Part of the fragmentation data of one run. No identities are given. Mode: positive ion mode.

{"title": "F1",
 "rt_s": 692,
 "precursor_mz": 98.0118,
 "peaks": [[97.0060, 100.0], [97.0764, 57.1], [98.0105, 35.7], [98.0736, 57.1]]}

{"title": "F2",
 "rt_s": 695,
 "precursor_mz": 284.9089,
 "peaks": [[80.9465, 8.2], [157.1221, 9.0], [192.9063, 7.1], [201.8926, 9.0], [210.8788, 7.8], [211.8849, 12.2], [212.8783, 11.0], [220.8805, 7.1], [221.8948, 9.0], [228.8901, 10.6], [231.9108, 17.3], [238.8831, 8.6], [251.9095, 7.8], [251.9339, 7.8], [261.8912, 100.0], [262.2480, 9.4], [263.8910, 19.6], [277.8997, 9.0], [279.9062, 23.1], [281.1320, 7.5], [281.9025, 14.1], [283.2928, 14.1]]}

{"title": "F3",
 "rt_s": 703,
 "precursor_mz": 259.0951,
 "peaks": [[136.9729, 9.3], [145.0646, 7.1], [155.9730, 6.8], [159.9188, 7.4], [172.0798, 8.4], [186.1250, 8.0], [200.0548, 8.0], [204.0298, 7.1], [205.0611, 18.3], [205.1362, 10.0], [209.8990, 11.9], [210.8893, 10.9], [212.8789, 16.4], [217.8844, 7.7], [226.0567, 9.3], [228.8921, 7.1], [240.9443, 10.6], [242.1298, 8.0], [243.0602, 7.1], [247.9012, 8.4], [252.9442, 7.1], [259.0923, 100.0]]}

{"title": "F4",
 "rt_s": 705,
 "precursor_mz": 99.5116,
 "peaks": [[74.9354, 13.0], [88.0021, 26.8], [96.9866, 22.8], [97.0089, 100.0]]}

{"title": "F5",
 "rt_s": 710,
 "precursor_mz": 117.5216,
 "peaks": [[76.9299, 100.0], [93.9568, 45.0], [104.9340, 62.5]]}

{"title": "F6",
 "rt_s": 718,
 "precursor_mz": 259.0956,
 "peaks": [[81.0698, 9.0], [187.0760, 10.2], [189.1227, 9.8], [205.0454, 7.8], [209.8885, 11.7], [216.0769, 6.6], [217.0484, 7.0], [217.0786, 10.9], [217.8807, 9.8], [219.1493, 7.4], [226.0465, 8.6], [227.0721, 7.0], [229.0797, 9.4], [230.0488, 9.0], [234.8976, 10.5], [235.8882, 8.6], [238.8813, 9.0], [240.2648, 9.0], [243.0953, 8.6], [244.0674, 10.9], [253.9055, 15.2], [259.0932, 100.0]]}

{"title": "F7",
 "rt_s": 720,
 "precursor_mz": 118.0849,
 "peaks": [[76.9307, 4.8], [118.0844, 100.0]]}

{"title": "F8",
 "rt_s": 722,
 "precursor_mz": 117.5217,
 "peaks": [[76.9323, 85.7], [94.9407, 67.9], [113.9558, 100.0]]}

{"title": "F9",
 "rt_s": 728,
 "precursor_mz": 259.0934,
 "peaks": [[83.0871, 8.6], [116.9688, 12.2], [121.9874, 8.6], [143.1039, 9.9], [168.0590, 14.4], [182.8932, 17.1], [183.0756, 13.1], [187.0615, 8.6], [191.9978, 8.6], [205.0412, 9.0], [207.0539, 11.3], [216.0910, 8.1], [217.0232, 7.7], [227.0639, 8.1], [229.0491, 18.0], [231.0466, 8.6], [231.1004, 12.6], [231.1286, 9.9], [234.8966, 14.9], [241.1393, 10.4], [257.1352, 10.4], [259.0965, 100.0]]}

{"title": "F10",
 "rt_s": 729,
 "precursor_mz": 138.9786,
 "peaks": [[98.0697, 96.5], [115.9624, 82.1], [116.9744, 75.0], [119.9547, 100.0], [126.9656, 64.3], [138.9790, 60.7]]}

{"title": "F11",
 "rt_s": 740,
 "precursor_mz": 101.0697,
 "peaks": [[88.9992, 11.1], [98.0029, 11.3], [98.0623, 2.6], [101.0694, 100.0]]}

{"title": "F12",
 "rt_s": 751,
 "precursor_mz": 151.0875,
 "peaks": [[81.0686, 5.9], [84.0415, 9.3], [108.0648, 11.8], [109.0751, 14.3], [122.0694, 8.9], [125.0679, 7.2], [127.0541, 6.8], [132.0737, 10.1], [134.9318, 11.4], [151.0874, 100.0]]}

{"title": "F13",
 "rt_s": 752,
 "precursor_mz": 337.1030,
 "peaks": [[113.0322, 13.1], [115.9641, 7.2], [135.1156, 14.4], [135.9694, 9.5], [139.1183, 10.4], [204.8804, 6.8], [212.0350, 16.7], [234.1311, 8.1], [243.0912, 9.5], [253.8858, 10.4], [288.8840, 9.9], [312.2154, 12.2], [337.1028, 100.0]]}

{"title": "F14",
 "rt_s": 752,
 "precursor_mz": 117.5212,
 "peaks": [[76.9323, 32.1], [93.9433, 39.3], [94.9404, 100.0], [114.9562, 50.0]]}

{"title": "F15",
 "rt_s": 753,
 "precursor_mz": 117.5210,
 "peaks": [[76.9308, 100.0], [94.9381, 72.2]]}

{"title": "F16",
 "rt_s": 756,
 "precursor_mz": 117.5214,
 "peaks": [[94.9291, 84.0], [94.9413, 100.0], [115.9649, 56.0]]}

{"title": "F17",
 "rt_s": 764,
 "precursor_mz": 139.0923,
 "peaks": [[80.9289, 31.8], [80.9459, 18.2], [95.0833, 14.8], [98.0686, 26.1], [98.1002, 28.4], [110.0698, 28.4], [116.9670, 33.0], [121.0724, 19.3], [123.0674, 28.4], [139.0902, 100.0]]}

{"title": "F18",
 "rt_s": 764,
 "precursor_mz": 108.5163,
 "peaks": [[94.0501, 60.7], [96.0072, 60.7], [97.0098, 85.7], [98.0132, 89.3], [107.0128, 100.0]]}

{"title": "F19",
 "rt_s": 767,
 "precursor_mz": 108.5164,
 "peaks": [[97.0028, 97.0], [106.0146, 100.0]]}

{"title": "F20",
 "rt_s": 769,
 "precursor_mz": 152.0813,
 "peaks": [[110.0711, 13.0], [111.0509, 12.0], [111.0866, 10.7], [115.9670, 7.9], [125.0844, 15.3], [125.1084, 8.3], [133.0738, 5.6], [133.9313, 7.9], [135.0925, 12.0], [152.0836, 100.0]]}

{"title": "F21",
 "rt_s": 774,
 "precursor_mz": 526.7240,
 "peaks": [[80.9469, 7.8], [132.0316, 7.1], [160.9141, 11.8], [188.9052, 18.4], [190.9024, 100.0], [190.9706, 11.4], [191.1577, 8.6], [191.8960, 16.1], [192.8873, 7.1], [193.9034, 6.7], [200.8632, 9.4], [208.9172, 42.4], [242.8426, 6.7], [324.7998, 11.8], [333.8192, 11.4], [399.8272, 8.6], [463.9999, 8.6], [466.8363, 9.8], [467.4899, 10.2], [478.7722, 12.2], [483.9019, 11.4], [503.7132, 7.8]]}

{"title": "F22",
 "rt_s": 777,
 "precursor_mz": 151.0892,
 "peaks": [[110.0667, 8.1], [114.8999, 5.8], [124.0908, 8.9], [135.0913, 5.4], [151.0864, 100.0]]}

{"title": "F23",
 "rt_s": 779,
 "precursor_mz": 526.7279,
 "peaks": [[133.9723, 8.4], [162.9049, 10.1], [184.8977, 8.0], [190.8996, 100.0], [208.9128, 20.6], [213.0777, 7.0], [214.9642, 7.0], [239.0383, 10.1], [242.0907, 8.7], [266.1953, 11.9], [284.8103, 6.3], [297.0550, 8.4], [302.9671, 10.8], [308.8344, 7.3], [317.0278, 7.7], [319.7688, 11.5], [322.8352, 6.6], [386.9933, 10.1], [436.8764, 7.0], [523.5742, 14.0], [524.3307, 7.0], [524.6177, 7.0]]}

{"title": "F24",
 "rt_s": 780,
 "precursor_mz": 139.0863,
 "peaks": [[80.9464, 63.2], [95.0825, 63.2], [116.9690, 100.0], [120.9609, 50.0], [121.9914, 34.2], [126.9659, 81.6]]}

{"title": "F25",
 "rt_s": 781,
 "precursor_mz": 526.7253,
 "peaks": [[132.9816, 6.2], [149.0196, 7.3], [184.8836, 8.1], [188.9033, 7.3], [190.8985, 100.0], [191.8991, 16.9], [204.0623, 8.3], [208.9086, 50.5], [209.9157, 9.7], [231.9243, 12.1], [346.7642, 6.7], [358.7825, 5.9], [380.7736, 5.9], [449.7881, 7.0], [458.9681, 5.4], [480.8403, 5.4], [486.9478, 5.6], [501.7150, 5.9], [507.4767, 7.8], [524.1954, 5.4], [524.4560, 6.7], [524.5728, 5.9]]}

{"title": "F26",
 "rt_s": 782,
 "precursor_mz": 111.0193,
 "peaks": [[78.9975, 4.5], [79.9962, 5.2], [88.0034, 23.3], [89.0021, 12.8], [93.0019, 5.2], [97.0080, 84.4], [98.0075, 18.0], [100.0107, 13.9], [101.0107, 4.7], [106.0139, 100.0], [107.0081, 8.8], [109.0182, 21.4], [111.0193, 18.8]]}

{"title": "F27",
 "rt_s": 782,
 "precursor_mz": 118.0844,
 "peaks": [[76.9321, 4.2], [118.0837, 100.0]]}

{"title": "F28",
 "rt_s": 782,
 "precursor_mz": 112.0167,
 "peaks": [[79.9968, 5.9], [88.0027, 14.8], [88.9990, 25.2], [89.9915, 5.9], [97.0098, 100.0], [98.0065, 47.8], [100.0107, 28.5], [101.9426, 4.0], [105.9630, 3.8], [106.0136, 85.7], [107.0115, 19.5], [109.0172, 25.7], [109.0560, 4.3], [110.0211, 5.7], [112.0181, 14.8]]}

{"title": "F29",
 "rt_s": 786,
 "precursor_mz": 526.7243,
 "peaks": [[90.9764, 8.7], [184.9073, 11.1], [188.9078, 8.3], [190.8998, 100.0], [191.8908, 7.9], [206.9086, 10.3], [218.8488, 9.5], [228.1294, 8.3], [275.2336, 8.7], [276.8510, 7.5], [309.8931, 7.5], [320.8490, 9.5], [343.2311, 9.9], [346.7759, 9.1], [356.1264, 11.1], [366.9853, 10.3], [443.7677, 8.7], [461.7179, 8.3], [472.7502, 9.1], [478.8187, 8.3], [508.5559, 10.3], [509.4011, 9.9]]}

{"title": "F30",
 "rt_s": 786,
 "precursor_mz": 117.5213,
 "peaks": [[75.0508, 60.9], [93.9541, 100.0]]}

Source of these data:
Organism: Citrus sinensis
MS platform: maXis 4G
Preparation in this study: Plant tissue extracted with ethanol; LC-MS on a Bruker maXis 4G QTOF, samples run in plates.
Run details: genotype: rootstock: Cleopatra Mandarin; strain: Temple; hlb disease rating: 3; material: Budwood
Data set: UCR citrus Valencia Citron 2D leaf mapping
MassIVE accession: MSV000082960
